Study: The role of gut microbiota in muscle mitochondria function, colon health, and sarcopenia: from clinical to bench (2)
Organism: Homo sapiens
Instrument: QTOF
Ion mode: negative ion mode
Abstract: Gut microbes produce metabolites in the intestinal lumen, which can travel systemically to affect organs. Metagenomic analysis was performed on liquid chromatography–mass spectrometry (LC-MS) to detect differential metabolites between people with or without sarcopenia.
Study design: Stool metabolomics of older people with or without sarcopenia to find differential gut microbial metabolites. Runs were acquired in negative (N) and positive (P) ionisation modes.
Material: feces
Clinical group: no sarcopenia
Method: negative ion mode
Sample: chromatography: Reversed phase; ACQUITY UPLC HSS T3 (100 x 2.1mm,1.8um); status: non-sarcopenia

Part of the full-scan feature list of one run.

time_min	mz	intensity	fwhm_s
0.68	201.026	1.1e5	2
0.68	507.042	9.3e3	1
0.68	425.039	6.3e3	1
0.68	157.035	4.3e3	2
0.68	249.978	2.8e3	2
0.68	368.005	2.6e3	1
0.68	441.017	2.1e3	1
0.68	189.957	2.0e3	2
0.68	286.002	1.9e3	1
0.68	61.989	1.5e3	3
0.69	283.028	3.2e4	3
0.69	299.005	2.5e3	3
0.69	381.007	2.4e3	3
0.69	671.047	1.9e3	2
0.69	523.018	1.8e3	2
0.69	980.013	1.6e3	3
0.69	605.019	1.6e3	2
0.69	134.961	1.2e3	2
0.69	145.098	1.2e3	3
0.69	146.966	1.1e3	2
0.70	365.031	2.1e4	3
0.70	447.034	2.1e4	3
0.70	178.951	5.0e3	2
0.70	529.036	4.4e3	3
0.70	143.991	4.1e3	3
0.70	463.009	3.9e3	3
0.70	260.954	3.7e3	2
0.70	611.038	1.8e3	3
0.70	545.011	1.6e3	3
0.70	424.959	1.5e3	2
0.70	506.961	1.2e3	2
0.70	227.101	1.1e3	2
0.71	96.961	1.3e5	2
0.71	141.017	1.1e5	2
0.71	200.945	1.7e4	2
0.71	387.026	1.4e4	2
0.71	305.023	1.3e4	2
0.71	59.015	1.0e4	3
0.71	282.948	1.0e4	2
0.71	223.020	7.0e3	3
0.71	364.951	5.1e3	2
0.71	79.958	5.0e3	2
0.71	260.873	4.7e3	2
0.71	98.957	3.3e3	2
0.71	446.954	3.0e3	2
0.71	551.031	2.8e3	2
0.71	402.999	2.3e3	2
0.71	298.922	2.2e3	2
0.71	380.924	1.9e3	2
0.71	485.002	1.5e3	2
0.71	216.918	1.5e3	2
0.71	320.996	1.1e3	2
0.71	567.004	1.1e3	2
0.72	469.028	5.1e3	2
0.72	362.981	2.9e3	2
0.72	176.901	1.5e3	2
0.72	116.973	2.4e4	2
0.72	118.969	6.3e3	1
0.72	176.981	4.3e3	2
0.72	178.978	2.0e3	4
0.72	422.990	1.4e3	1
0.72	119.947	1.4e3	2
0.72	258.983	1.4e3	1
0.72	234.859	1.1e3	1
0.72	340.986	1.1e3	2
0.73	152.937	4.6e3	4
0.73	318.991	1.1e3	2
0.74	92.929	6.5e4	3
0.74	94.926	3.9e4	3
0.74	96.922	4.7e3	3
0.74	266.803	2.9e3	3
0.74	150.886	2.2e3	3
0.74	152.884	2.1e3	3
0.74	284.774	2.0e3	2
0.74	110.900	1.4e3	3
0.74	282.777	1.0e3	2
0.75	160.843	6.7e4	2
0.75	195.811	5.9e4	2
0.75	162.840	5.7e4	2
0.75	130.890	3.1e4	2
0.75	128.892	2.8e4	2
0.75	132.887	1.2e4	2
0.75	268.800	4.4e3	3
0.75	132.031	3.2e3	2
0.75	270.798	2.8e3	2
0.75	108.902	1.6e3	3
0.75	286.771	1.4e3	2
0.76	146.046	1.1e4	2
0.76	144.870	4.3e3	2
0.76	102.056	2.9e3	2
0.76	193.035	1.6e3	2
0.76	204.003	1.5e3	2
0.76	128.036	1.4e3	2
0.77	215.033	5.3e3	2
0.77	377.085	4.4e3	2
0.77	80.917	1.6e3	2
0.77	217.030	1.6e3	2
0.77	225.987	1.5e3	2
0.77	78.919	1.3e3	2
0.77	152.986	1.2e3	2
0.77	192.958	1.8e3	3
0.78	201.026	3.2e4	2
0.78	116.973	1.4e4	2
0.78	283.028	9.5e3	2
0.78	365.031	6.0e3	2
0.78	217.003	5.7e3	3
0.78	118.969	4.1e3	2
0.78	143.991	1.7e3	2
0.78	299.005	1.7e3	2
0.78	168.028	1.6e3	5
0.78	216.040	1.2e3	4
0.78	157.036	1.2e3	2
0.79	141.017	8.1e4	2
0.79	387.026	8.4e3	2
0.79	305.023	7.8e3	2
0.79	447.034	6.2e3	2
0.79	223.020	5.7e3	2
0.79	469.028	4.3e3	2
0.79	463.009	2.6e3	2
0.79	402.999	2.3e3	2
0.79	362.981	1.8e3	2
0.79	280.978	1.7e3	2
0.79	529.036	1.6e3	2
0.79	381.007	1.5e3	2
0.79	545.012	1.2e3	2
0.80	59.015	1.1e4	3
0.80	240.084	4.2e3	2
0.80	198.074	2.0e3	2
0.80	156.991	1.3e3	2
0.80	322.086	1.1e3	2
0.81	284.075	3.4e3	2
0.81	114.056	2.6e3	2
0.81	112.052	1.7e3	2
0.81	152.083	1.3e3	2
0.81	105.019	1.2e3	6
0.82	158.082	1.2e4	2
0.82	120.064	3.6e3	4
0.82	89.025	2.8e3	3
0.82	119.036	1.7e3	2
0.82	980.013	1.5e3	4
0.82	101.025	1.5e3	3
0.82	260.030	1.5e3	2
0.82	113.025	1.3e3	4
0.82	179.056	1.3e3	3
0.82	159.080	1.1e3	3
0.82	202.072	5.6e4	2
0.82	146.046	7.3e3	2
0.82	116.072	5.0e3	3
0.82	256.059	4.2e3	2
0.82	215.033	2.6e3	2
0.82	88.041	2.6e3	3
0.82	290.088	2.2e3	4
0.82	122.025	1.3e3	2
0.82	200.056	1.1e3	4
0.83	174.041	4.8e3	2
0.83	377.085	2.7e3	3
0.83	132.031	2.1e3	2
0.83	217.072	1.5e3	3
0.83	172.062	1.5e3	3
0.83	215.905	1.4e3	6
0.83	130.051	1.4e3	2
0.83	193.035	1.3e3	3
0.83	273.910	1.2e3	2
0.84	125.874	2.9e3	11
0.84	85.030	1.4e3	4
0.84	359.075	1.2e3	3
0.84	339.095	1.0e3	2
0.85	197.808	9.8e4	2
0.85	195.811	8.3e4	2
0.85	160.842	6.9e4	2
0.85	199.805	4.3e4	2
0.85	164.836	1.3e4	3
0.85	201.802	5.7e3	2
0.85	158.847	2.8e3	3
0.85	193.815	2.6e3	2
0.85	92.929	2.4e3	4
0.85	128.036	2.0e3	4
0.85	184.073	1.9e3	2
0.85	94.926	1.8e3	4
0.85	166.833	1.3e3	3
0.85	198.808	1.3e3	2
0.85	87.009	1.3e3	4
0.85	140.083	1.1e3	2
0.86	179.841	2.5e3	5
0.86	152.986	1.7e3	3
0.86	147.030	1.5e3	3
0.86	111.020	1.1e3	3
0.86	133.015	1.1e3	12
0.86	219.855	1.3e4	5
0.86	223.849	3.1e3	5
0.86	188.056	2.8e3	2
0.86	135.031	1.7e3	5
0.87	141.868	6.7e3	14
0.87	177.845	2.5e3	6
0.88	143.865	4.4e3	14
0.88	154.907	1.3e3	5
0.88	176.981	1.2e3	2
0.89	178.951	2.2e3	5
0.89	217.003	2.0e3	2
0.89	184.886	1.7e3	5
